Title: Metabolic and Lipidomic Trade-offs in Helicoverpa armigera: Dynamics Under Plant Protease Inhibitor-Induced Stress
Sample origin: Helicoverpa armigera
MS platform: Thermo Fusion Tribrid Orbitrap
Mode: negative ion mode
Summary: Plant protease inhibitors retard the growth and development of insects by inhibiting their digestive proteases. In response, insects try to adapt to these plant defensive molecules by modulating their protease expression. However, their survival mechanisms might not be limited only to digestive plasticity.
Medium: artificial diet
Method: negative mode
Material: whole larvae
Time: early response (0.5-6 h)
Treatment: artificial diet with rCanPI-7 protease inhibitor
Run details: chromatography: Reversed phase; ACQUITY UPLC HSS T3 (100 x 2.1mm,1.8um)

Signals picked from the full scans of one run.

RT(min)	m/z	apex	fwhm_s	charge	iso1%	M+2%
11.41	1006.525	1.4e4	16	1	51	-
11.41	1025.255	1.0e4	7	-	-	-
11.41	944.488	9.2e3	11	-	-	-
11.44	852.500	8.3e4	13	1	46	-
11.44	774.483	1.7e4	11	-	-	-
11.44	927.569	1.1e4	9	-	-	-
11.44	816.523	9.5e3	9	-	-	-
11.47	705.557	4.5e4	13	1	43	-
11.47	794.603	2.7e4	13	-	-	-
11.47	659.439	2.5e4	11	-	-	-
11.47	781.565	1.7e4	13	-	-	-
11.47	822.530	1.2e4	20	-	-	-
11.47	554.516	1.1e4	13	-	-	-
11.47	877.586	1.1e4	21	-	-	-
11.50	411.385	4.5e4	21	1	28	-
11.50	536.506	3.0e4	11	-	-	-
11.50	860.505	2.6e4	18	1	50	-
11.50	765.550	2.0e4	25	-	-	-
11.50	650.500	1.9e4	14	-	-	-
11.50	537.509	1.7e4	12	-	-	-
11.50	871.580	1.6e4	18	1	59	-
11.53	578.517	5.9e4	18	1	36	-
11.53	763.553	4.0e4	18	-	-	-
11.53	692.509	2.8e4	18	1	34	-
11.53	566.516	1.9e4	11	-	-	-
11.53	910.559	1.9e4	20	-	-	-
11.53	823.520	1.7e4	18	-	-	-
11.53	724.568	1.6e4	13	-	-	-
11.53	644.549	1.5e4	16	-	-	-
11.53	700.551	1.1e4	18	-	-	-
11.56	818.532	3.3e4	12	1	37	-
11.56	810.565	1.8e4	11	-	-	-
11.56	282.252	9.5e3	14	-	-	-
11.59	717.556	6.9e4	16	1	46	16
11.62	776.591	9.5e4	14	1	21	-
11.62	1181.706	3.6e4	46	-	-	-
11.62	1096.987	3.4e4	9	1	91	-
11.62	699.547	3.3e4	18	-	-	-
11.62	736.572	3.2e4	11	-	-	-
11.62	872.501	1.9e4	20	-	-	-
11.62	1138.998	1.6e4	9	-	-	-
11.62	475.417	9.5e3	14	-	-	-
11.62	268.983	9.4e3	34	-	-	-
11.65	696.489	4.5e4	16	-	-	-
11.65	641.512	3.7e4	9	1	43	-
11.65	651.477	3.3e4	9	1	51	-
11.65	748.590	2.5e4	11	-	-	-
11.65	676.522	2.4e4	11	1	37	-
11.65	664.419	2.1e4	9	-	-	-
11.65	815.565	2.1e4	20	-	-	-
11.65	621.522	2.0e4	11	-	-	-
11.65	590.494	1.7e4	21	-	-	-
11.65	762.567	1.7e4	14	-	-	-
11.68	533.459	8.2e4	12	1	42	-
11.68	743.581	6.3e4	20	-	-	-
11.68	605.480	5.4e4	14	1	39	-
11.68	800.502	5.2e4	14	1	69	-
11.68	742.605	4.1e4	13	-	-	-
11.68	602.494	3.8e4	9	1	47	31
11.68	826.504	3.8e4	14	1	31	-
11.68	607.532	3.5e4	21	-	-	-
11.68	909.557	3.4e4	21	-	-	-
11.68	661.506	2.8e4	11	1	41	-
11.68	862.518	2.7e4	11	1	48	-
11.68	678.496	2.4e4	7	-	-	-
11.68	742.616	2.3e4	14	-	-	-
11.68	595.452	2.3e4	9	-	-	-
11.68	806.547	2.2e4	16	-	-	-
11.68	868.489	2.0e4	11	-	-	-
11.68	584.484	1.9e4	7	-	-	-
11.68	801.576	1.4e4	7	-	-	-
11.68	379.269	1.4e4	13	-	-	-
11.68	629.513	1.1e4	13	-	-	-
11.71	836.543	8.8e4	14	-	-	-
11.71	946.502	5.1e4	11	1	45	-
11.71	774.608	3.6e4	7	-	-	-
11.71	604.510	3.1e4	5	-	-	-
11.71	858.587	2.2e4	16	-	-	-
11.71	882.591	2.1e4	13	1	68	-
11.71	650.537	1.7e4	13	-	-	-
11.71	579.465	1.7e4	13	-	-	-
11.71	952.551	1.7e4	13	1	56	-
11.71	1098.999	1.6e4	11	-	-	-
11.71	904.530	1.5e4	13	1	70	-
11.71	894.490	1.3e4	16	-	-	-
11.71	1014.491	1.3e4	9	-	-	-
11.74	616.509	8.7e4	13	1	62	30
11.74	763.600	7.9e4	13	1	50	-
11.74	714.546	4.5e4	16	1	44	-
11.74	571.499	3.9e4	7	-	-	-
11.74	598.498	3.7e4	20	-	-	-
11.74	586.499	3.6e4	9	1	31	-
11.74	798.531	3.4e4	14	1	51	-
11.74	812.579	3.0e4	20	1	38	-
11.74	827.592	2.4e4	13	-	-	-
11.74	861.594	2.2e4	13	-	-	-
11.74	643.529	1.9e4	5	-	-	-
11.74	888.535	1.4e4	13	-	-	-
11.74	794.573	1.3e4	18	-	-	-
11.74	910.584	1.2e4	9	-	-	-
